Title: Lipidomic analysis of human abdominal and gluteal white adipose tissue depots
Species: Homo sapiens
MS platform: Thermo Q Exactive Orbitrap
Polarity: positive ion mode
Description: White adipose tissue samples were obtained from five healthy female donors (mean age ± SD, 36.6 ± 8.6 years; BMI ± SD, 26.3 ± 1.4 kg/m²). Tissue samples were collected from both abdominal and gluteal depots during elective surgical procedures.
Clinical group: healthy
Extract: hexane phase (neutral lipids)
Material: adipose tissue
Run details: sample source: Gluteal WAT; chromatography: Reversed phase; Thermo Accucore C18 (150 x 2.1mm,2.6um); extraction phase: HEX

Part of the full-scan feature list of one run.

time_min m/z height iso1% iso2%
3.52 337.2356 1.3e6 - -
3.52 360.3116 8.3e5 - -
3.52 332.2801 3.8e5 - -
3.52 385.3793 6.9e4 - -
3.52 703.5409 6.6e4 - -
3.57 333.3005 1.8e5 - -
3.57 659.5146 7.7e4 - -
3.61 428.3381 6.5e5 - -
3.61 377.3270 1.4e5 - -
3.61 335.2219 6.7e4 - -
3.61 300.2539 5.1e4 - -
3.66 430.3902 6.2e5 26 -
3.66 485.3615 2.0e5 - -
3.66 427.3582 1.0e5 - -
3.66 422.3852 5.5e4 - -
3.70 394.3536 6.0e5 - -
3.70 328.3580 1.0e5 - -
3.70 734.0214 6.8e4 - -
3.70 834.6157 6.0e4 - -
3.75 654.3333 7.1e5 38 -
3.75 357.3117 3.8e5 - -
3.75 484.4174 1.1e5 - -
3.75 638.3100 8.7e4 - -
3.75 306.3006 6.1e4 - -
3.75 513.0956 4.6e4 - -
3.79 430.8547 5.4e4 - -
3.84 711.5978 6.9e4 - -
3.84 844.7408 5.5e4 - -
3.84 429.1231 4.8e4 - -
3.88 418.3173 3.7e5 - -
3.88 384.3114 3.2e5 - -
3.88 353.3422 2.4e5 - -
3.88 484.4373 2.2e5 - -
3.88 637.3065 1.9e5 - -
3.88 446.3486 1.3e5 - -
3.88 398.3999 1.0e5 - -
3.88 477.0974 1.0e5 - -
3.88 751.6296 7.8e4 - -
3.88 377.3104 6.0e4 - -
3.88 325.2730 5.9e4 - -
